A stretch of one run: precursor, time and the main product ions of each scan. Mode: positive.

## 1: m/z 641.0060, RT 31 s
641.0073;100
602.0071;74
249.9592;27
225.9687;24
457.9809;24
327.9897;20
247.9980;20
536.8054;19
271.9703;18
332.9334;18
469.9040;17
518.9982;17
563.7802;17
534.1326;16

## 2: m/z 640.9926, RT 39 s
602.0334;100
640.9980;58
518.0199;38
622.0279;32
247.8521;29
310.9373;28
467.3189;26
588.8625;24
290.1055;23
373.9639;22
247.9325;21
603.0117;21
455.9900;21
331.9487;20

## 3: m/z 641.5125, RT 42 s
602.0261;100
442.9029;41
332.9417;39
538.0176;33
494.8196;32
601.9811;31
548.7383;29
578.7621;28
603.0201;27
637.9588;27
373.9605;26
622.0411;25
518.0209;24
581.7779;24

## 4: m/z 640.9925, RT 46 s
640.9976;100
602.0300;92
537.9501;42
399.2163;36
518.0035;36
583.0406;33
310.9416;32
327.0086;31
581.5941;31
582.0303;28
183.9564;24
381.7997;24
186.9672;23
441.9449;22

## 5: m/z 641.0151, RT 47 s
602.0278;100
399.7706;42
356.7499;41
476.9885;38
176.9608;37
290.9250;36
603.0446;33
221.9320;31
377.7780;31
412.9606;29
317.0005;28
429.7700;28
243.9385;26
415.9671;26

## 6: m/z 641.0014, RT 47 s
602.0145;100
641.0065;72
353.9623;34
399.0766;22
129.0884;21
632.0286;21
542.0140;20
579.9609;19
356.9217;18
394.9485;18
354.0103;18
246.9198;17
443.7099;16
538.0043;16

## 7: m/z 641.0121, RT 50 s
641.0077;100
602.0181;93
333.9547;29
624.0585;28
541.9991;27
582.0303;26
245.9289;25
194.9243;23
252.9213;23
520.2314;23
591.7977;23
540.0059;20
629.9714;20
637.9727;20

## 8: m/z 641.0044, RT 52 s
602.0220;100
480.9618;23
540.0127;16
253.9335;14
587.7249;12
393.0378;12
603.0309;11
534.3531;10
431.9945;9
511.1645;9
629.7374;9
335.9690;9
348.9525;9
420.9676;9

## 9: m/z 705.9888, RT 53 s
644.0106;100
705.9846;40
622.0216;12
645.0173;11
602.0305;11
457.9808;11
685.9872;10
562.0093;9
168.9627;8
301.2502;8
394.0101;8
373.9555;8
603.0504;7
86.0887;7

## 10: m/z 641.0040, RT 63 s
641.0007;100
602.0201;64
563.6313;15
435.9814;13
582.0071;13
381.2502;12
232.9211;10
364.8055;10
499.9867;10
540.0209;10
453.9953;9
605.0106;9
622.7652;9
631.3611;9

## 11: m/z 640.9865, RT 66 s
602.0214;100
381.1341;26
540.0134;24
181.9682;21
474.7165;19
541.0038;18
249.9271;17
420.2347;17
495.7668;17
603.0447;17
460.9780;16
318.6958;15
600.7805;15
417.3619;15

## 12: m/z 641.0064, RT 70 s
641.0131;100
602.0159;35
189.0266;19
535.9666;17
250.9758;16
330.9925;16
578.8403;15
288.9321;15
328.9445;13
236.9351;12
287.9446;12
481.9425;12
517.8015;12
599.9738;11

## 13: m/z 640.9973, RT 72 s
641.0023;100
602.0236;25
538.0123;9
614.8800;8
622.0380;8
600.2742;8
637.9645;8
459.0071;8
582.6230;7
331.2279;7
475.9823;6
355.9622;6
582.0134;6
80.9481;6

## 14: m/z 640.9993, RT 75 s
641.0049;100
602.0352;58
182.0724;27
337.9874;24
366.9333;23
578.9275;20
528.8164;20
129.9399;19
245.9395;19
305.9013;18
481.9469;18
487.1446;18
493.7847;18
531.9333;18

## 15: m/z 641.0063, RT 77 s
248.9830;100
551.8851;86
582.0038;82
602.0138;80
518.0129;77
603.0598;77
622.0682;59
267.9407;57
540.0118;55
475.5446;52
638.0253;52
229.9586;48
414.9709;48
498.7236;48

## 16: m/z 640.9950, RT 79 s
602.0162;100
641.0036;73
603.0127;32
235.2422;29
500.0043;27
329.9518;26
229.7394;21
505.3711;20
519.9965;20
477.0828;19
538.0056;19
400.8727;18
517.9981;18
351.9611;17

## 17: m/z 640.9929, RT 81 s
602.0229;100
308.7059;30
582.0171;28
637.9706;25
212.9159;22
373.8027;20
563.2009;20
228.8896;19
452.8277;19
571.0583;19
220.7697;17
288.9221;17
498.8207;17
248.9775;16

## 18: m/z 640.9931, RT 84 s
641.0016;100
603.0239;18
602.0250;17
631.8276;16
601.9786;14
319.8524;11
553.2556;10
271.9765;9
475.9952;9
228.9126;9
457.9810;8
275.9843;8
440.4205;8
622.0328;8

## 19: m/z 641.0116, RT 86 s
602.0209;100
455.9863;36
486.7597;31
538.8938;30
236.9492;29
412.8894;29
552.4541;28
228.9195;26
558.7421;26
441.8167;24
519.8224;23
393.9673;21
477.9325;20
479.7882;20

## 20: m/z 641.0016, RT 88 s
602.0219;100
641.0017;32
559.6140;19
597.9587;19
393.9693;15
560.7783;14
328.0044;13
460.8482;13
203.9922;13
311.9558;12
561.7946;12
569.9473;12
637.9962;12
284.9348;12

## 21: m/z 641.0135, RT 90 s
602.0236;100
242.9845;32
247.9377;27
641.0048;22
541.9967;21
481.2819;21
403.0179;20
460.0123;20
500.2209;20
612.8695;17
549.9374;15
595.9625;13
435.9723;12
533.7723;12

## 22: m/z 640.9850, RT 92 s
602.0192;100
582.0536;40
164.9668;38
580.4394;35
473.9945;34
351.9580;31
456.8139;31
536.8171;30
108.9605;29
225.9295;29
290.9283;27
560.4249;27
567.9195;27
393.9717;26

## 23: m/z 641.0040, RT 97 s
640.9991;100
602.0184;34
571.1523;28
306.9435;27
352.0208;24
499.0114;22
414.9639;20
519.7809;20
318.9886;19
206.9538;18
235.0101;18
266.8854;18
280.9946;18
351.9714;17

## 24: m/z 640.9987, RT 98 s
602.0238;100
522.2004;20
518.0361;19
205.1065;19
268.9982;19
332.1825;19
605.1077;17
397.9638;16
207.9706;15
513.9299;15
599.3000;15
252.9353;14
313.9712;13
415.9723;13

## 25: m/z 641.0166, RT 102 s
602.0226;100
601.9612;32
532.8051;31
621.9794;30
617.9750;25
339.0067;24
382.4665;24
393.9676;24
476.2050;23
331.9501;21
582.0131;21
183.9549;20
525.7822;20
419.9725;19

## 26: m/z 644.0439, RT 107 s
641.0018;100
602.0220;52
455.9799;26
287.9486;24
641.5104;21
212.9130;17
599.4992;14
309.9491;14
641.4691;13
246.9902;13
582.0070;13
490.1538;12
403.8323;12
642.0078;12

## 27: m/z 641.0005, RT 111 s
641.0013;100
602.0188;36
289.9742;15
393.9664;15
414.7880;15
178.1617;15
268.9252;15
520.0013;15
582.8942;15
127.9898;14
316.9386;14
535.7885;14
638.9839;14
581.2163;13

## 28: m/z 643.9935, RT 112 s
641.0029;100
602.0092;72
641.5208;29
582.0316;26
517.9996;24
259.0852;23
492.8780;23
497.9941;21
603.0341;20
212.9137;19
245.9104;18
426.8401;17
641.4271;17
379.8262;16

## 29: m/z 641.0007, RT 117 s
641.0082;100
602.0467;30
443.2982;11
542.0151;11
518.0128;10
582.0255;10
455.9865;9
87.9950;9
617.7509;9
544.1435;8
247.9398;8
575.8126;8
519.1043;7
309.1878;7

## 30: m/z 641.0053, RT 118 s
641.0124;100
602.0217;79
582.0089;64
609.1151;49
254.9227;37
331.9478;30
637.9709;30
459.9841;26
519.7841;25
339.2314;23
400.9612;23
354.9999;21
475.9894;21
269.9384;20

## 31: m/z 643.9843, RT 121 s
641.0052;100
602.0235;60
641.5165;26
641.2496;17
320.9901;15
350.2936;14
637.9625;14
531.8566;13
538.0111;13
579.9894;13
598.4337;13
214.8983;13
564.9832;13
310.9886;12

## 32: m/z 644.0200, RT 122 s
641.5100;100
602.0170;95
336.9464;46
641.0016;42
642.0019;42
289.9456;38
270.9382;37
408.3794;36
358.0052;35
226.9428;28
490.8920;28
566.7577;28
350.9245;27
417.9646;27

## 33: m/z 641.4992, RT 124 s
602.0279;100
617.9664;28
641.5085;27
562.0132;25
526.8661;24
264.9205;22
393.9944;22
582.0106;22
478.8407;20
619.8601;20
125.0327;19
373.9648;19
457.9747;19
522.0164;19

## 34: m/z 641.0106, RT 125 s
641.0064;100
602.0179;60
471.7980;21
257.9481;17
540.0172;17
582.0093;17
228.9647;16
245.9148;16
425.7204;16
450.9200;16
456.9856;15
500.0294;15
311.9417;15
453.1865;15

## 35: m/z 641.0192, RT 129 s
602.0251;100
316.7568;31
391.9661;31
414.9626;29
603.5814;29
562.0058;28
542.0004;27
431.1715;26
468.4278;26
486.2081;26
541.2692;26
285.9436;25
504.9246;25
477.9924;24

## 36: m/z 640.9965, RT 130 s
602.0291;100
582.0150;73
603.0216;61
230.9160;40
529.4344;40
348.9568;36
350.9482;36
483.9939;36
483.8584;35
603.9065;35
493.1029;31
571.1938;30
446.1122;27
269.9226;26

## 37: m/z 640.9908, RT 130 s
602.0234;100
486.9928;22
518.0048;21
311.9560;21
373.9633;21
478.9956;20
604.0060;20
541.0104;19
348.8013;17
404.7455;17
476.0025;17
406.9590;16
623.9150;16
358.2722;15

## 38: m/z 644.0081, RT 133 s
644.0166;100
641.0115;25
602.0064;9
246.9203;8
581.9963;6
188.9859;5
349.0068;5
542.0038;5
599.1343;5
642.3961;5
604.0163;5
248.9795;4
331.9553;4
425.8768;4

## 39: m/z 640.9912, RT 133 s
602.0166;100
542.0019;38
603.0255;38
372.8936;31
400.8939;23
539.0080;23
519.9960;23
182.9606;22
481.4544;22
597.9747;22
552.9208;20
441.8214;20
282.9662;19
215.9129;18

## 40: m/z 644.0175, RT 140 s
644.0109;100
641.0020;38
602.0215;22
641.5041;17
518.0111;6
271.9659;5
352.9459;5
411.9915;5
373.9709;5
394.7580;5
540.0035;5
603.0234;5
287.9454;5
629.1692;5

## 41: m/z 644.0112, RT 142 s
644.0081;100
640.9984;36
641.5089;22
642.0176;9
393.9718;6
602.0151;6
641.7653;6
417.9749;5
635.0474;5
641.2506;5
522.9221;5
585.5851;5
245.9393;4
582.0147;4

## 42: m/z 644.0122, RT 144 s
644.0138;100
640.9984;37
602.0244;21
641.5062;12
562.0063;11
225.9356;8
517.9904;7
204.9754;5
301.0424;5
439.9775;5
564.0567;5
579.0264;5
230.9361;5
596.9856;5

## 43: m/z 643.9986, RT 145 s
641.0046;100
641.4982;46
602.0186;41
87.0429;19
641.9265;19
499.9935;16
566.3920;16
571.0976;16
191.9623;15
376.8477;14
535.8813;14
584.7670;14
520.0021;14
577.9645;14

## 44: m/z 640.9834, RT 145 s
602.0223;100
562.0149;26
582.0023;26
529.6133;20
523.1507;19
458.9093;18
352.9379;16
479.9855;16
433.9950;15
509.9306;14
518.0209;14
258.9362;13
458.8018;13
212.8874;13

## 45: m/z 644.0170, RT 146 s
644.0101;100
640.9958;21
602.0187;20
518.0059;8
641.5150;7
164.9614;5
641.1041;4
495.3084;4
519.0191;4
639.9747;4
544.6732;3
558.0063;3
622.0576;3
512.7600;3

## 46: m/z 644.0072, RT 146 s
644.0148;100
641.0058;49
641.5026;11
641.7169;8
602.0102;8
591.0368;6
314.0031;6
311.1503;5
296.9741;5
444.0604;5
641.1548;5
562.0073;4
563.0053;4
591.2341;4

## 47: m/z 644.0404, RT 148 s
641.0027;100
602.0140;65
550.1089;21
604.0520;19
318.9924;18
497.9882;18
241.0850;17
641.5093;17
252.9344;16
270.9823;16
476.1588;16
294.9532;15
426.7596;15
297.9904;14

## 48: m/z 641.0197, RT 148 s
602.0153;100
536.1944;27
518.0016;26
512.8881;26
259.0884;24
220.0139;23
248.9731;23
233.9309;21
205.9726;21
239.9455;21
499.0190;19
504.9652;19
131.9753;18
315.2978;18

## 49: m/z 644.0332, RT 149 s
641.0055;100
602.0161;80
641.5021;54
641.5469;31
641.2713;29
617.9647;27
518.0148;24
548.9229;20
640.9409;20
168.0004;18
196.9265;18
277.9789;18
284.9507;18
286.3005;18

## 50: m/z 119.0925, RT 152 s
119.0887;100
96.9919;97
102.0904;34

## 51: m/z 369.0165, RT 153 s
348.0126;100
357.4240;77
357.7626;72
360.0251;70
97.1006;68
318.7267;66
346.9005;64
118.9846;62
228.9060;62
339.2131;57
348.7263;57
350.9841;57
169.0566;53
82.0722;51

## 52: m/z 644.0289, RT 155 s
641.0011;100
602.0276;72
641.4969;27
248.9796;22
622.0153;19
241.0155;17
327.9998;16
348.9641;16
208.9895;14
578.7906;14
601.1566;14
184.0854;13
415.9780;13
517.5615;13

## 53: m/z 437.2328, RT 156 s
437.2372;100
433.9987;7
251.0737;7
238.9536;6
80.9485;6
382.0143;5
421.3371;5
263.0004;5
329.9189;5
432.4614;5
242.9295;5
377.1372;5
417.9752;4
176.9780;4

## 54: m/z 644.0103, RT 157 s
644.0108;100
641.0028;41
602.0145;26
413.9365;11
641.5031;10
379.0221;10
604.0207;9
404.9843;9
525.0106;8
288.0313;7
502.7982;7
182.9688;7
246.9543;7
280.0031;6

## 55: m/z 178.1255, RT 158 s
119.0494;100
120.0535;41
91.0559;38
114.9849;37
154.9442;35
114.9563;32
150.0882;24
164.0611;23
156.9732;22

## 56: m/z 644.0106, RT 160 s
644.0161;100
641.0020;61
641.5141;37
602.0325;21
582.0157;20
517.9889;14
603.0258;11
393.9694;10
311.9398;10
550.4907;10
448.7810;8
641.9939;8
599.9576;7
640.4036;7

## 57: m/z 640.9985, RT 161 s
641.0052;100
602.0201;43
582.0046;20
449.0105;18
273.9643;17
619.2361;17
345.1817;16
426.4085;14
435.9716;14
458.9897;14
193.9558;13
271.9205;13
553.1777;13
543.0178;13

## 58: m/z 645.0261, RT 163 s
181.0219;100
329.0012;92
292.0263;89
234.9924;87
386.9912;84
290.8991;79
328.9542;71
282.8604;66
169.9360;63
394.3322;61
602.0151;61
247.9355;58
259.1140;58
290.9898;58

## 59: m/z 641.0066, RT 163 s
641.0111;100
602.0276;67
471.3955;16
603.0239;15
288.9256;11
502.1880;11
477.1751;10
487.9355;10
332.8857;10
430.0813;10
190.9748;10
603.7111;10
559.9999;9
581.1450;9

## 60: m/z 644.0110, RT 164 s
644.0122;100
641.0083;53
602.0222;25
352.9612;8
248.0317;7
582.0239;7
542.0132;6
237.0244;6
622.0295;6
249.9867;5
472.8610;5
631.4990;5
352.9338;5
274.9404;5

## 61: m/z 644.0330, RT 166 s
641.0124;100
602.0253;39
641.4976;24
622.0253;17
603.0203;14
254.9197;14
163.0183;13
601.3264;12
372.8091;12
476.8758;12
610.9301;12
564.9666;11
244.9295;11
436.9867;11

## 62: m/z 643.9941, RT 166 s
602.0206;100
641.0040;61
641.5220;55
204.9770;39
582.0156;35
329.8890;30
594.0891;30
617.9675;30
250.9417;28
350.9514;28
467.8462;28
472.4385;28
223.1036;25
332.9931;25

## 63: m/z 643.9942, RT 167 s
602.0204;100
641.0081;68
270.1791;39
563.0054;35
191.9583;31
332.9424;28
518.0067;28
244.9227;26
600.9655;26
353.9604;25
420.7408;24
587.2302;24
642.0064;24
393.9697;23

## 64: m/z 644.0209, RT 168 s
644.0209;100
641.0024;82
602.0180;34
582.0286;12
603.0240;10
641.4924;9
503.1242;8
301.2120;8
455.9288;8
191.9263;8
543.0194;7
586.3748;7
455.9940;7
477.9492;7

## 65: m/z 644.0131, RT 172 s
644.0151;100
641.0059;45
602.0250;26
641.5104;20
140.0721;11
518.0102;10
641.4092;10
540.0027;8
463.5085;8
543.0092;8
495.3175;8
297.9995;7
617.9763;7
330.1370;7

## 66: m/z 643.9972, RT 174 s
640.9971;100
602.0203;55
641.5167;47
488.4376;40
640.9471;39
451.1684;38
373.9649;34
411.0917;33
619.9801;32
263.9412;30
507.9754;30
158.9456;26
423.0099;26
640.8464;26

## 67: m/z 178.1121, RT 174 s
119.0472;100
119.0823;49
154.9360;38
128.9515;32

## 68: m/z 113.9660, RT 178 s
113.9628;100
90.9485;34
108.9585;15
83.0596;8

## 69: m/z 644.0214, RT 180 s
644.0134;100
641.0151;31
602.0280;19
562.0275;7
603.0363;6
601.9604;6
316.9733;5
477.9380;5
642.0030;5
181.0089;5
641.6282;5
472.4693;5
519.4386;5
559.0745;4

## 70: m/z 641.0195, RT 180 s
602.0284;100
570.7869;49
327.9599;44
310.9993;36
622.0115;36
186.9656;34
286.9369;34
314.9195;34
353.9623;34
468.7801;33
519.0403;32
307.9494;30
352.9413;30
456.2391;30

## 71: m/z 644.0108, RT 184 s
644.0124;100
602.0153;33
641.0115;25
622.0247;19
561.0328;12
642.0094;12
636.8054;10
641.5036;10
621.0574;9
308.8778;9
509.5391;9
557.4224;9
350.0569;8
396.8547;8

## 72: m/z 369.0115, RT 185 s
247.9317;100
308.0007;60
227.9299;53
285.9445;53
304.9114;49
347.9947;49
120.9757;46
287.6905;46
367.2323;44
147.1076;43
287.9392;43
349.8580;43
87.0466;40
265.0242;40

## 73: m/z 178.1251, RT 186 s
178.1244;100
119.0474;31
91.0534;15
168.0306;11
161.9800;8

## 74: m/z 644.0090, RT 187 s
644.0096;100
641.0080;20
640.9515;10
602.0192;9
637.9621;7
562.0206;7
562.1859;5
306.9843;4
607.0071;4
558.0093;4
212.9146;4
574.4402;4
277.9355;4
329.1217;4

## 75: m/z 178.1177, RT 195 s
119.0485;100
91.0522;37
111.0518;31
158.9861;31

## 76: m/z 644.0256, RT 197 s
641.0026;100
602.0277;48
641.5107;31
213.9972;30
349.8680;29
247.9363;27
229.9156;25
100.0768;22
564.6525;22
379.8375;22
457.6786;22
536.5219;22
641.9862;22
245.9137;19

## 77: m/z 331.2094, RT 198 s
331.2087;100
329.1991;13
255.9184;10
271.9981;10
313.2869;9
268.9380;9
253.0777;9
320.3451;9
288.9699;8
246.1214;8
283.0828;7
199.1006;7
248.8885;6
259.8624;6

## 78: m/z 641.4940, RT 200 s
602.0048;100
601.9398;55
243.9762;53
208.8923;48
244.9256;48
332.2076;45
323.0237;44
338.9391;44
586.8370;44
587.5270;42
231.0529;40
288.9231;39
228.0350;37
391.9692;37

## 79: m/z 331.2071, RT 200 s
331.2092;100
329.2020;15
293.1356;6
201.0427;6
148.9353;5
218.8658;5
246.8988;5
189.0178;4
329.1656;4
294.0247;4
183.0312;3
297.7950;3

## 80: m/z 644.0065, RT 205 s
644.0129;100
640.9939;49
602.0225;39
641.4964;24
622.0141;17
631.5001;13
573.9958;12
642.0263;10
135.1019;10
415.9617;10
447.9214;9
227.1917;9
353.8342;9
559.0811;9

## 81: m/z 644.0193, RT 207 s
644.0122;100
641.0074;17
582.6815;14
641.5065;13
540.0030;10
164.9628;8
533.9995;7
601.9474;7
107.0358;7
250.9752;7
271.0020;7
359.0047;7
451.9484;7
488.8184;7

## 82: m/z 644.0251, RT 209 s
641.0118;100
602.0221;66
455.0056;22
383.9365;16
524.9208;15
605.0707;15
641.2364;15
642.5047;15
179.0100;14
190.0504;14
611.0203;14
268.9036;13
516.9076;13
621.9858;13

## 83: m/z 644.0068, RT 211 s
644.0124;100
641.0050;10
602.0260;9
531.9488;5
624.7087;5
466.9033;5
424.3796;5
440.0705;5
542.0866;5
395.0039;4
523.1167;4
331.9639;4
294.0021;4
454.4854;4

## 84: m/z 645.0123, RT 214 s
645.0081;100
641.5167;47
86.0989;38
622.0374;38
314.0397;33
417.0274;33
602.0258;33
533.6443;32
599.9662;32
477.9972;31
427.9008;30
369.8322;29
607.5453;29
468.7390;28

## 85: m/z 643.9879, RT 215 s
602.0136;100
641.0186;34
574.1663;29
425.4821;21
164.9964;21
197.0737;21
393.9575;21
641.5401;20
606.0086;19
288.9342;18
505.0214;17
477.9857;16
641.4781;16
578.9392;16

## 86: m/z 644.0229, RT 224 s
641.0056;100
311.0141;42
602.0267;41
329.9957;28
539.9935;26
487.0073;25
642.2299;25
641.7006;25
335.0124;24
237.0337;22
546.9695;22
599.0277;22
236.0642;21
577.8770;21

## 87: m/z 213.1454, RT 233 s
213.1445;100
131.9316;13
162.0140;13
136.9318;11
207.0555;11
134.0610;8
86.1061;8
191.0861;7
140.9946;7
143.9994;6

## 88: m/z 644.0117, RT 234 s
644.0125;100
641.5126;22
641.0039;22
602.0167;14
221.0497;9
467.2083;9
642.0405;8
266.8230;8
490.0092;8
556.6638;8
583.9791;8
370.9612;8
493.9581;8
378.8238;7

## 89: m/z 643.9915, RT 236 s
641.0132;100
178.9409;71
576.8792;67
442.0394;65
244.9322;63
458.3708;63
416.7676;58
380.6754;56
344.8642;54
641.4901;54
602.0477;52
642.0056;52
215.0272;50
270.9969;50

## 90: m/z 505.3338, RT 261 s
505.3342;100
367.0172;10
387.1830;8
483.1363;7
112.9988;7
157.0743;7
159.0112;7
352.0174;7
394.9121;6
303.1257;6
271.0466;5
290.1091;5
330.9413;5
233.0638;5

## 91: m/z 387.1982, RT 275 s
387.2001;100
341.1997;14
132.9639;9
385.2819;6
262.8497;5
286.1344;5
173.0395;5
195.0615;4
176.0313;4
288.9614;4
335.1267;4
368.1521;4
186.0202;4
282.1895;4

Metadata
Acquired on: maXis
Study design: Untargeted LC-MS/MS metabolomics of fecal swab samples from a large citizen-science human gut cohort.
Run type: blank
Project: AmericanGut3K dataset
MassIVE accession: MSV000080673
